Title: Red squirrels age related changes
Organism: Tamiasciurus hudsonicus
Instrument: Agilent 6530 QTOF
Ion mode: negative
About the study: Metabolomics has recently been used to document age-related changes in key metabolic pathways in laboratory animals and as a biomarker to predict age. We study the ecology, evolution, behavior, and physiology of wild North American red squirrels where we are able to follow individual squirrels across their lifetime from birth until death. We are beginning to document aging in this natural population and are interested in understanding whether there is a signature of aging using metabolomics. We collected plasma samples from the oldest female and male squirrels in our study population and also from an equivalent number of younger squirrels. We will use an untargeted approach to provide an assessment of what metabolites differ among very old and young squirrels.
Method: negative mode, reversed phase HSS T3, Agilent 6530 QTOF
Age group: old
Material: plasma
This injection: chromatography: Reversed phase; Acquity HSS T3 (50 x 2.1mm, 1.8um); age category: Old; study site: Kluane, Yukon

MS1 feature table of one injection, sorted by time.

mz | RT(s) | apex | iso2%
429.074 | 154 | 1.8e3 | -
663.259 | 154 | 1.7e3 | -
329.150 | 154 | 1.3e3 | -
564.193 | 154 | 5.5e3 | -
200.048 | 154 | 2.7e3 | -
237.066 | 154 | 2.6e3 | -
216.981 | 154 | 2.5e3 | -
712.219 | 154 | 2.5e3 | -
284.014 | 154 | 2.0e3 | -
583.118 | 154 | 1.5e3 | 37
294.032 | 155 | 2.6e3 | -
109.030 | 155 | 1.3e3 | -
131.035 | 155 | 5.8e3 | -
180.044 | 156 | 3.1e3 | 35
141.015 | 157 | 1.7e3 | -
212.054 | 157 | 4.5e3 | -
74.025 | 157 | 2.7e3 | -
301.056 | 157 | 1.3e3 | -
202.027 | 158 | 2.7e3 | -
164.940 | 161 | 1.6e3 | -
967.004 | 165 | 1.2e3 | -
257.819 | 168 | 2.8e3 | -
225.059 | 169 | 1.5e3 | -
277.060 | 170 | 7.2e3 | -
287.088 | 170 | 6.0e3 | -
241.082 | 170 | 2.5e3 | -
279.057 | 170 | 2.4e3 | -
207.050 | 170 | 1.5e3 | -
281.088 | 170 | 1.4e3 | -
164.936 | 170 | 1.5e3 | -
215.029 | 172 | 2.2e3 | -
291.016 | 173 | 3.1e3 | -
280.987 | 173 | 1.9e3 | -
87.046 | 173 | 1.6e3 | -
223.028 | 173 | 3.7e3 | -
255.822 | 173 | 2.9e3 | -
259.004 | 173 | 1.8e3 | -
301.058 | 174 | 1.8e3 | -
301.056 | 174 | 1.6e3 | -
73.030 | 175 | 2.1e3 | -
233.016 | 176 | 1.4e3 | -
207.836 | 178 | 2.2e3 | -
190.928 | 179 | 1.5e3 | -
161.081 | 179 | 7.0e3 | -
233.014 | 183 | 2.0e3 | -
185.043 | 184 | 4.8e3 | -
175.013 | 184 | 2.9e3 | -
59.015 | 184 | 2.7e3 | -
612.312 | 184 | 2.1e3 | -
241.920 | 184 | 1.6e3 | -
144.102 | 185 | 6.2e3 | -
212.090 | 185 | 1.9e3 | -
130.087 | 185 | 1.9e3 | -
233.017 | 186 | 1.4e3 | -
87.045 | 186 | 2.1e3 | -
217.026 | 187 | 1.7e3 | -
172.991 | 188 | 3.1e3 | -
178.979 | 188 | 1.6e3 | -
225.077 | 189 | 1.3e3 | -
207.836 | 192 | 2.0e3 | -
231.992 | 193 | 2.1e3 | -
217.022 | 193 | 1.9e3 | -
180.016 | 194 | 2.0e3 | -
203.056 | 195 | 1.3e3 | -
200.987 | 195 | 1.3e3 | -
205.839 | 196 | 2.2e3 | -
313.091 | 199 | 3.2e3 | -
217.018 | 201 | 7.4e3 | -
286.091 | 202 | 4.4e3 | -
254.080 | 203 | 4.4e3 | 36
276.063 | 203 | 2.6e3 | 38
313.058 | 205 | 1.3e3 | -
176.038 | 207 | 3.4e3 | -
102.956 | 207 | 1.4e3 | -
180.973 | 208 | 1.6e3 | -
190.927 | 209 | 1.5e3 | -
164.934 | 210 | 1.6e3 | -
174.956 | 213 | 4.9e3 | -
197.023 | 214 | 1.3e3 | -
185.043 | 215 | 4.4e3 | -
175.013 | 215 | 3.0e3 | -
207.050 | 215 | 1.3e3 | -
257.100 | 215 | 1.3e3 | -
71.051 | 216 | 1.9e3 | -
217.025 | 216 | 1.5e3 | -
195.035 | 217 | 1.5e3 | -
225.061 | 218 | 1.4e3 | -
489.108 | 219 | 2.6e3 | -
303.070 | 219 | 2.0e3 | -
264.043 | 219 | 1.7e3 | -
83.051 | 219 | 1.5e3 | -
393.105 | 219 | 1.5e3 | -
181.027 | 219 | 1.5e3 | -
116.051 | 219 | 1.3e3 | -
371.122 | 220 | 4.0e3 | 59
189.077 | 220 | 2.3e3 | -
274.058 | 220 | 1.9e3 | -
203.009 | 220 | 1.7e3 | -
230.013 | 220 | 1.4e3 | -
265.035 | 220 | 2.6e3 | -
167.032 | 220 | 2.3e3 | -
207.072 | 220 | 1.7e3 | -
274.061 | 220 | 1.7e3 | -
243.051 | 221 | 4.5e3 | -
299.070 | 221 | 3.6e3 | -
221.093 | 221 | 2.8e3 | -
657.220 | 221 | 2.5e3 | 67
655.224 | 221 | 1.5e3 | -
328.069 | 221 | 1.5e3 | -
845.296 | 221 | 1.5e3 | 27
841.304 | 221 | 2.7e3 | 99
870.260 | 221 | 2.3e3 | 94
499.134 | 221 | 2.1e3 | -
491.114 | 221 | 2.0e3 | 84
487.111 | 221 | 1.6e3 | -
651.204 | 221 | 1.4e3 | 92
499.062 | 221 | 1.3e3 | -
249.089 | 222 | 1.7e3 | -
702.146 | 222 | 1.4e3 | -
301.065 | 222 | 2.6e3 | -
61.989 | 222 | 1.6e3 | -
144.066 | 222 | 1.6e3 | -
333.039 | 223 | 1.9e3 | 80
288.061 | 223 | 1.2e3 | -
253.062 | 224 | 3.8e3 | -
339.058 | 224 | 1.8e3 | -
382.100 | 225 | 1.3e3 | -
197.035 | 225 | 1.2e3 | -
215.032 | 225 | 3.4e3 | -
164.931 | 228 | 1.5e3 | -
270.119 | 228 | 1.2e3 | -
217.029 | 232 | 1.4e3 | -
239.009 | 235 | 2.5e3 | -
249.038 | 235 | 4.4e3 | -
400.162 | 236 | 3.7e3 | -
379.065 | 236 | 2.2e3 | -
281.100 | 237 | 3.5e3 | -
308.136 | 237 | 1.4e3 | -
286.091 | 237 | 1.3e3 | -
264.110 | 237 | 4.4e3 | -
473.193 | 237 | 1.9e3 | 44
131.071 | 238 | 2.0e3 | -
270.120 | 241 | 1.9e3 | -
207.051 | 241 | 1.4e3 | -
224.053 | 241 | 1.2e3 | -
157.065 | 241 | 1.6e3 | -
255.822 | 245 | 2.1e3 | -
307.044 | 245 | 2.8e3 | -
321.074 | 246 | 1.3e3 | -
196.010 | 247 | 1.8e3 | -
158.082 | 248 | 2.3e3 | -
215.032 | 249 | 1.6e3 | -
258.042 | 251 | 1.6e3 | -
197.023 | 252 | 1.2e3 | -
247.028 | 256 | 3.0e3 | -
164.932 | 256 | 1.4e3 | -
179.044 | 257 | 2.0e3 | -
129.056 | 257 | 1.2e3 | -
207.050 | 258 | 1.3e3 | -
222.077 | 260 | 5.9e3 | -
179.048 | 260 | 1.7e3 | -
158.082 | 263 | 5.6e3 | -
275.077 | 265 | 1.3e3 | -
127.040 | 267 | 1.5e3 | -
281.100 | 268 | 3.6e3 | -
179.046 | 268 | 2.0e3 | -
275.087 | 268 | 1.3e3 | -
189.011 | 268 | 1.8e3 | -
254.928 | 268 | 1.4e3 | -
145.044 | 269 | 3.0e3 | -
289.897 | 269 | 1.4e3 | -
187.014 | 269 | 4.8e3 | -
265.030 | 269 | 1.6e3 | -
181.018 | 270 | 1.3e3 | -
205.839 | 275 | 2.2e3 | -
207.836 | 276 | 2.0e3 | -
131.071 | 282 | 2.9e3 | -
190.928 | 282 | 1.6e3 | -
215.031 | 282 | 1.6e3 | -
259.129 | 283 | 3.4e3 | -
102.956 | 285 | 1.6e3 | -
219.124 | 285 | 1.4e3 | -
250.033 | 285 | 1.2e3 | -
138.056 | 286 | 6.9e3 | -
182.046 | 286 | 3.8e3 | -
259.004 | 292 | 3.6e3 | -
187.014 | 293 | 5.4e3 | 34
254.929 | 293 | 2.6e3 | -
265.031 | 293 | 1.8e3 | -
281.100 | 294 | 6.5e3 | -
330.096 | 294 | 6.0e3 | -
291.894 | 294 | 2.3e3 | 32
308.113 | 294 | 2.2e3 | -
216.025 | 294 | 1.4e3 | -
388.054 | 294 | 1.3e3 | -
289.898 | 295 | 2.4e3 | -
557.260 | 295 | 1.6e3 | -
236.009 | 295 | 5.1e3 | -
214.028 | 295 | 3.9e3 | -
357.109 | 295 | 3.3e3 | -
379.091 | 295 | 2.8e3 | -
134.061 | 295 | 2.2e3 | -
338.893 | 295 | 1.9e3 | -
246.038 | 296 | 6.8e3 | -
255.822 | 296 | 4.0e3 | -
257.819 | 296 | 3.5e3 | -
340.889 | 296 | 1.7e3 | -
331.099 | 296 | 1.6e3 | -
256.930 | 296 | 1.3e3 | -
238.007 | 296 | 1.8e3 | -
164.836 | 297 | 2.7e3 | -
259.815 | 297 | 1.3e3 | -
189.076 | 299 | 3.4e3 | -
232.118 | 307 | 1.4e3 | -
215.032 | 308 | 1.5e3 | -
231.032 | 309 | 1.3e3 | -
293.112 | 310 | 2.1e3 | -
137.024 | 310 | 5.9e3 | -
257.072 | 316 | 1.7e3 | -
252.088 | 318 | 1.9e3 | -
261.103 | 321 | 6.3e3 | -
259.109 | 321 | 2.4e3 | -
207.050 | 325 | 1.5e3 | -
175.097 | 326 | 1.6e3 | -
230.104 | 326 | 1.7e3 | -
222.015 | 327 | 1.6e3 | -
262.909 | 327 | 3.9e3 | -
347.113 | 327 | 1.5e3 | -
164.836 | 327 | 1.5e3 | -
266.996 | 328 | 3.7e3 | -
197.004 | 328 | 3.6e3 | -
264.907 | 328 | 2.9e3 | -
359.035 | 328 | 2.6e3 | -
263.901 | 328 | 2.4e3 | -
256.965 | 328 | 1.6e3 | -
365.051 | 328 | 1.3e3 | -
261.902 | 328 | 3.0e3 | -
163.040 | 331 | 1.3e3 | -
203.092 | 332 | 1.9e3 | -
205.840 | 335 | 1.7e3 | -
164.928 | 337 | 1.6e3 | -
363.144 | 337 | 1.7e3 | -
199.058 | 340 | 6.4e3 | -
189.030 | 340 | 3.0e3 | -
431.155 | 340 | 1.3e3 | -
285.131 | 340 | 1.3e3 | -
59.015 | 340 | 3.9e3 | -
571.299 | 343 | 1.2e3 | -
255.822 | 345 | 2.4e3 | -
260.054 | 346 | 1.8e3 | -
193.068 | 346 | 1.7e3 | -
151.039 | 348 | 1.8e3 | -
363.110 | 351 | 1.5e3 | -
327.107 | 351 | 1.2e3 | -
159.066 | 353 | 6.9e3 | -
165.020 | 354 | 2.2e3 | -
172.040 | 355 | 2.5e3 | -
173.038 | 355 | 1.8e3 | -
188.092 | 356 | 4.2e3 | -
173.080 | 357 | 1.8e3 | -
189.112 | 360 | 4.2e3 | -
179.055 | 364 | 1.6e3 | -
170.081 | 366 | 1.7e3 | -
201.077 | 368 | 1.3e3 | -
257.819 | 369 | 2.4e3 | -
242.943 | 370 | 1.4e3 | -
131.071 | 380 | 6.8e3 | -
299.079 | 384 | 1.3e3 | -
299.075 | 385 | 1.4e3 | -
231.078 | 386 | 2.3e3 | -
158.082 | 389 | 1.5e3 | -
419.088 | 390 | 1.5e3 | -
158.114 | 390 | 1.3e3 | -
397.107 | 390 | 4.5e3 | 37
429.117 | 391 | 2.9e3 | -
199.059 | 393 | 1.9e3 | -
190.051 | 396 | 1.2e3 | -
223.014 | 400 | 3.5e3 | -
233.043 | 401 | 4.6e3 | -
59.015 | 401 | 1.5e3 | -
189.044 | 402 | 1.3e3 | -
413.123 | 404 | 3.6e3 | -
403.093 | 404 | 1.9e3 | 45
283.134 | 405 | 4.9e3 | -
381.112 | 405 | 4.6e3 | 32
239.143 | 405 | 1.8e3 | -
283.084 | 410 | 3.3e3 | -
241.118 | 410 | 2.9e3 | -
242.945 | 410 | 1.4e3 | -
131.071 | 412 | 2.5e3 | -
207.051 | 413 | 1.4e3 | -
273.131 | 414 | 1.3e3 | -
271.165 | 416 | 1.9e3 | -
145.061 | 416 | 1.7e3 | -
179.055 | 417 | 1.5e3 | -
207.930 | 421 | 1.3e3 | -
163.040 | 423 | 1.8e3 | -
170.082 | 424 | 1.3e3 | -
207.046 | 425 | 1.3e3 | -
207.009 | 425 | 1.5e3 | -
242.944 | 430 | 1.4e3 | -
413.174 | 431 | 1.4e3 | -
206.081 | 434 | 3.2e3 | -
233.043 | 434 | 1.3e3 | -
159.066 | 434 | 1.2e3 | -
241.105 | 437 | 1.4e3 | -
207.049 | 437 | 1.3e3 | -
240.085 | 440 | 5.0e3 | -
230.056 | 440 | 2.4e3 | -
130.087 | 440 | 1.9e3 | -
208.074 | 441 | 2.0e3 | 36
200.010 | 441 | 1.3e3 | -
363.128 | 450 | 3.0e3 | -
179.040 | 451 | 2.6e3 | -
413.122 | 454 | 5.8e3 | -
403.094 | 454 | 2.6e3 | -
205.068 | 454 | 1.5e3 | -
435.104 | 454 | 1.3e3 | -
205.066 | 454 | 1.3e3 | -
204.066 | 455 | 5.7e3 | -
208.062 | 458 | 2.3e3 | -
222.991 | 459 | 2.1e3 | -
233.021 | 459 | 1.9e3 | -
250.009 | 459 | 1.4e3 | -
353.055 | 460 | 1.3e3 | -
217.108 | 460 | 5.8e3 | -
245.093 | 461 | 2.3e3 | -
180.973 | 463 | 2.0e3 | -
421.137 | 465 | 2.0e3 | -
411.107 | 465 | 1.3e3 | -
375.132 | 465 | 1.4e3 | -
144.046 | 468 | 1.9e3 | -
181.017 | 469 | 1.8e3 | -
190.928 | 470 | 1.7e3 | -
297.098 | 471 | 1.3e3 | -
469.116 | 472 | 1.3e3 | -
207.082 | 473 | 3.2e3 | -
274.069 | 473 | 2.2e3 | -
186.113 | 473 | 1.6e3 | -
215.091 | 474 | 1.5e3 | -
205.839 | 477 | 2.4e3 | -
211.059 | 477 | 2.0e3 | -
207.836 | 479 | 2.3e3 | -
178.977 | 480 | 2.4e3 | -
363.070 | 481 | 4.2e3 | -
353.041 | 481 | 2.3e3 | 30
175.021 | 482 | 1.7e3 | -
515.754 | 483 | 2.5e3 | -
377.135 | 484 | 3.3e3 | -
196.025 | 485 | 3.0e3 | -
303.107 | 486 | 3.4e3 | -
313.082 | 487 | 1.7e3 | -
179.055 | 488 | 1.2e3 | -
174.956 | 489 | 6.2e3 | -
140.986 | 493 | 3.7e3 | -
203.129 | 493 | 1.3e3 | -
967.004 | 494 | 1.5e3 | -
164.928 | 496 | 1.8e3 | -
259.118 | 500 | 1.9e3 | -
303.108 | 502 | 3.8e3 | -
138.027 | 504 | 2.0e3 | -
202.108 | 504 | 7.3e3 | -
575.197 | 504 | 1.4e3 | -
297.038 | 505 | 2.2e3 | -
205.012 | 505 | 1.4e3 | -
222.002 | 505 | 1.6e3 | -
194.983 | 506 | 2.0e3 | -
329.088 | 506 | 1.6e3 | -
195.063 | 507 | 2.2e3 | -
307.140 | 507 | 1.3e3 | -
195.061 | 508 | 2.1e3 | -
145.086 | 508 | 3.7e3 | -
207.930 | 510 | 1.4e3 | -
102.957 | 512 | 1.8e3 | -
179.041 | 513 | 2.1e3 | -
242.944 | 513 | 1.4e3 | -
608.784 | 514 | 2.7e3 | -
456.200 | 514 | 1.5e3 | -
171.066 | 516 | 6.1e3 | -
488.226 | 516 | 1.6e3 | -
481.110 | 517 | 4.8e3 | -
471.076 | 517 | 2.5e3 | -
243.080 | 517 | 1.4e3 | -
543.082 | 517 | 1.3e3 | -
781.222 | 517 | 4.7e3 | -
479.113 | 518 | 1.6e3 | -
197.808 | 518 | 1.2e3 | -
508.977 | 518 | 3.6e3 | -
779.249 | 518 | 1.7e3 | -
791.199 | 518 | 1.4e3 | -
831.231 | 518 | 1.3e3 | -
506.980 | 519 | 3.8e3 | -
775.228 | 519 | 3.5e3 | 21
820.141 | 519 | 2.5e3 | -
473.006 | 519 | 2.2e3 | -
510.973 | 519 | 1.3e3 | -
693.617 | 519 | 5.7e3 | -
471.008 | 519 | 3.5e3 | -
729.233 | 519 | 1.8e3 | 23
143.086 | 520 | 4.7e3 | -
